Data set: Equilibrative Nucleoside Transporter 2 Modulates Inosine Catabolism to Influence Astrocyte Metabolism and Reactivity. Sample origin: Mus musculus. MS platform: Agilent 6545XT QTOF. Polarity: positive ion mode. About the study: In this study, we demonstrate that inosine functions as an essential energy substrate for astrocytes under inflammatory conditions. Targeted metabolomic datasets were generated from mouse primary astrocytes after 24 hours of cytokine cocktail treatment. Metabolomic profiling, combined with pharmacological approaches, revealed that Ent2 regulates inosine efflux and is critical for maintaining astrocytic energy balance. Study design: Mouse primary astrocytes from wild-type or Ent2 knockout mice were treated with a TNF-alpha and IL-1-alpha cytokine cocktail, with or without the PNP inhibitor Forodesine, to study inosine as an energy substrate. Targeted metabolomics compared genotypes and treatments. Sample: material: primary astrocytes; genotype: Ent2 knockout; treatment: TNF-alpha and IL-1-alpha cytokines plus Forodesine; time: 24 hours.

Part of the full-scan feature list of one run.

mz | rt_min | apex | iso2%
195.138 | 9.81 | 3.2e2 | -
182.081 | 9.81 | 3.5e2 | -
123.117 | 9.81 | 2.6e2 | -
202.105 | 9.85 | 3.4e2 | -
109.064 | 9.86 | 5.1e2 | -
98.975 | 9.86 | 3.5e2 | -
427.376 | 9.86 | 3.0e2 | -
153.138 | 9.87 | 2.6e2 | -
156.139 | 9.88 | 4.4e2 | -
112.076 | 9.88 | 3.5e2 | -
391.284 | 9.88 | 2.9e2 | -
124.076 | 9.90 | 3.5e2 | -
100.076 | 9.91 | 4.0e2 | -
116.071 | 9.92 | 3.3e2 | -
205.035 | 9.93 | 5.7e2 | -
103.955 | 9.94 | 4.0e2 | -
183.101 | 9.94 | 2.9e2 | -
180.998 | 9.96 | 7.1e2 | -
165.054 | 9.97 | 3.8e2 | -
125.071 | 9.97 | 2.7e2 | -
337.141 | 9.98 | 2.9e2 | -
223.045 | 9.99 | 3.9e2 | -
108.044 | 9.99 | 3.1e2 | -
124.076 | 10.00 | 3.2e2 | -
136.062 | 10.01 | 2.9e2 | -
109.064 | 10.02 | 5.1e2 | -
111.044 | 10.02 | 3.0e2 | -
200.094 | 10.03 | 2.7e2 | -
438.100 | 10.04 | 2.9e2 | -
119.087 | 10.06 | 3.5e2 | -
153.138 | 10.06 | 2.9e2 | -
85.065 | 10.07 | 2.9e2 | -
116.071 | 10.10 | 3.4e2 | -
263.146 | 10.11 | 2.6e2 | -
112.076 | 10.11 | 3.7e2 | -
107.086 | 10.13 | 3.6e2 | -
195.138 | 10.15 | 3.2e2 | -
200.094 | 10.16 | 5.0e2 | -
235.060 | 10.16 | 5.0e2 | -
121.064 | 10.16 | 3.5e2 | -
153.138 | 10.17 | 3.4e2 | -
154.085 | 10.17 | 3.0e2 | -
137.097 | 10.18 | 3.0e2 | -
391.284 | 10.18 | 2.7e2 | -
182.081 | 10.20 | 4.1e2 | -
125.071 | 10.20 | 3.9e2 | -
203.222 | 10.21 | 3.5e2 | -
195.123 | 10.21 | 3.0e2 | -
129.102 | 10.24 | 3.4e2 | -
427.377 | 10.24 | 3.3e2 | -
243.218 | 10.25 | 5.3e2 | -
98.975 | 10.25 | 4.1e2 | -
156.961 | 10.25 | 5.6e2 | -
425.362 | 10.26 | 3.9e2 | -
109.064 | 10.28 | 4.3e2 | -
70.066 | 10.29 | 3.9e2 | -
116.071 | 10.29 | 3.2e2 | -
251.982 | 10.32 | 2.6e2 | -
98.975 | 10.33 | 2.7e2 | -
212.095 | 10.34 | 5.2e2 | -
200.094 | 10.34 | 3.9e2 | -
129.102 | 10.35 | 2.7e2 | -
430.160 | 10.35 | 2.5e2 | -
107.086 | 10.35 | 3.8e2 | -
85.065 | 10.35 | 3.6e2 | -
391.284 | 10.35 | 2.8e2 | -
413.265 | 10.37 | 3.6e2 | -
94.065 | 10.37 | 2.8e2 | -
337.141 | 10.37 | 2.5e2 | -
124.076 | 10.40 | 4.2e2 | -
119.087 | 10.40 | 3.9e2 | -
125.071 | 10.42 | 3.5e2 | -
111.044 | 10.42 | 3.3e2 | -
112.076 | 10.43 | 4.0e2 | -
195.138 | 10.43 | 3.3e2 | -
320.873 | 10.44 | 2.7e2 | -
152.070 | 10.45 | 3.7e2 | -
121.064 | 10.48 | 3.2e2 | -
109.065 | 10.49 | 4.5e2 | -
129.102 | 10.49 | 3.4e2 | -
121.040 | 10.54 | 3.6e2 | -
251.982 | 10.54 | 3.5e2 | -
55.054 | 10.55 | 4.1e2 | -
195.122 | 10.55 | 2.9e2 | -
136.062 | 10.57 | 3.7e2 | -
119.087 | 10.58 | 3.0e2 | -
123.055 | 10.58 | 2.4e2 | -
137.097 | 10.60 | 4.5e2 | -
152.070 | 10.60 | 3.2e2 | -
223.045 | 10.63 | 3.9e2 | -
83.050 | 10.63 | 2.4e2 | -
70.065 | 10.64 | 3.3e2 | -
281.048 | 10.65 | 6.8e2 | -
195.138 | 10.65 | 3.1e2 | -
125.071 | 10.67 | 3.0e2 | -
123.116 | 10.67 | 2.5e2 | -
109.065 | 10.69 | 4.7e2 | -
111.081 | 10.70 | 6.3e2 | -
200.094 | 10.71 | 3.7e2 | -
125.096 | 10.72 | 3.5e2 | -
124.076 | 10.74 | 4.3e2 | -
382.877 | 10.75 | 2.9e2 | -
251.982 | 10.75 | 2.8e2 | -
427.377 | 10.76 | 2.5e2 | -
237.195 | 10.76 | 2.4e2 | -
139.075 | 10.77 | 4.4e2 | -
129.102 | 10.79 | 3.6e2 | -
121.064 | 10.80 | 3.1e2 | -
136.062 | 10.81 | 2.7e2 | -
127.075 | 10.82 | 4.5e2 | -
112.076 | 10.82 | 3.7e2 | -
165.054 | 10.82 | 3.3e2 | -
123.055 | 10.82 | 3.1e2 | -
223.044 | 10.82 | 2.9e2 | -
195.122 | 10.83 | 3.0e2 | -
82.914 | 10.85 | 5.8e2 | -
94.065 | 10.85 | 3.0e2 | -
413.265 | 10.86 | 3.9e2 | -
84.045 | 10.88 | 5.0e2 | -
55.054 | 10.90 | 5.2e2 | -
70.066 | 10.90 | 4.2e2 | -
182.081 | 10.90 | 3.8e2 | -
136.062 | 10.90 | 3.1e2 | -
200.095 | 10.90 | 2.8e2 | -
202.105 | 10.93 | 2.8e2 | -
391.285 | 10.95 | 3.4e2 | -
98.975 | 10.95 | 3.0e2 | -
184.073 | 10.95 | 2.7e2 | -
100.076 | 10.95 | 4.0e2 | -
195.137 | 10.95 | 3.3e2 | -
124.077 | 11.00 | 3.4e2 | -
129.102 | 11.00 | 3.1e2 | -
183.101 | 11.00 | 3.5e2 | -
101.060 | 11.01 | 3.1e2 | -
121.064 | 11.02 | 3.2e2 | -
438.100 | 11.03 | 2.7e2 | -
79.054 | 11.05 | 4.9e2 | -
427.377 | 11.05 | 2.6e2 | -
184.073 | 11.07 | 2.9e2 | -
200.094 | 11.08 | 3.3e2 | -
55.054 | 11.08 | 3.1e2 | -
320.873 | 11.09 | 3.1e2 | -
619.181 | 11.09 | 2.7e2 | -
70.066 | 11.10 | 3.4e2 | -
251.981 | 11.10 | 3.2e2 | -
359.123 | 11.13 | 6.5e2 | -
223.045 | 11.13 | 3.6e2 | -
183.101 | 11.13 | 2.8e2 | -
202.106 | 11.13 | 2.5e2 | -
138.951 | 11.14 | 4.0e2 | -
112.077 | 11.14 | 3.6e2 | -
116.071 | 11.15 | 2.8e2 | -
124.077 | 11.16 | 4.0e2 | -
195.122 | 11.18 | 3.3e2 | -
137.097 | 11.20 | 3.8e2 | -
198.196 | 11.23 | 3.3e2 | -
98.976 | 11.23 | 2.5e2 | -
115.076 | 11.24 | 4.1e2 | -
182.081 | 11.24 | 3.3e2 | -
94.065 | 11.24 | 3.1e2 | -
128.071 | 11.27 | 3.0e2 | -
170.118 | 11.27 | 2.8e2 | -
382.876 | 11.30 | 2.4e2 | -
200.094 | 11.31 | 3.4e2 | -
121.064 | 11.31 | 2.6e2 | -
111.044 | 11.33 | 3.1e2 | -
235.060 | 11.33 | 2.8e2 | -
237.194 | 11.33 | 2.6e2 | -
166.086 | 11.34 | 3.0e2 | -
55.054 | 11.35 | 3.5e2 | -
152.070 | 11.35 | 3.8e2 | -
382.876 | 11.35 | 2.8e2 | -
109.064 | 11.36 | 5.0e2 | -
182.082 | 11.37 | 3.8e2 | -
399.346 | 11.38 | 9.0e2 | -
244.932 | 11.38 | 2.5e2 | -
149.024 | 11.40 | 1.1e3 | -
200.095 | 11.40 | 3.0e2 | -
267.119 | 11.41 | 2.8e2 | -
123.117 | 11.42 | 3.1e2 | -
121.040 | 11.42 | 2.7e2 | -
153.138 | 11.43 | 3.8e2 | -
425.362 | 11.44 | 7.2e2 | -
413.265 | 11.44 | 4.7e2 | -
85.065 | 11.44 | 2.9e2 | -
400.350 | 11.45 | 2.8e2 | -
447.344 | 11.46 | 7.4e2 | -
109.064 | 11.46 | 4.9e2 | -
100.076 | 11.47 | 3.8e2 | -
320.873 | 11.47 | 3.3e2 | -
419.088 | 11.47 | 2.9e2 | -
123.056 | 11.49 | 2.8e2 | -
111.080 | 11.50 | 5.4e2 | -
111.044 | 11.50 | 3.5e2 | -
114.092 | 11.52 | 3.4e2 | -
95.060 | 11.54 | 3.4e2 | -
244.932 | 11.54 | 2.7e2 | -
449.358 | 11.55 | 5.7e2 | -
448.346 | 11.55 | 2.5e2 | -
94.065 | 11.56 | 3.2e2 | -
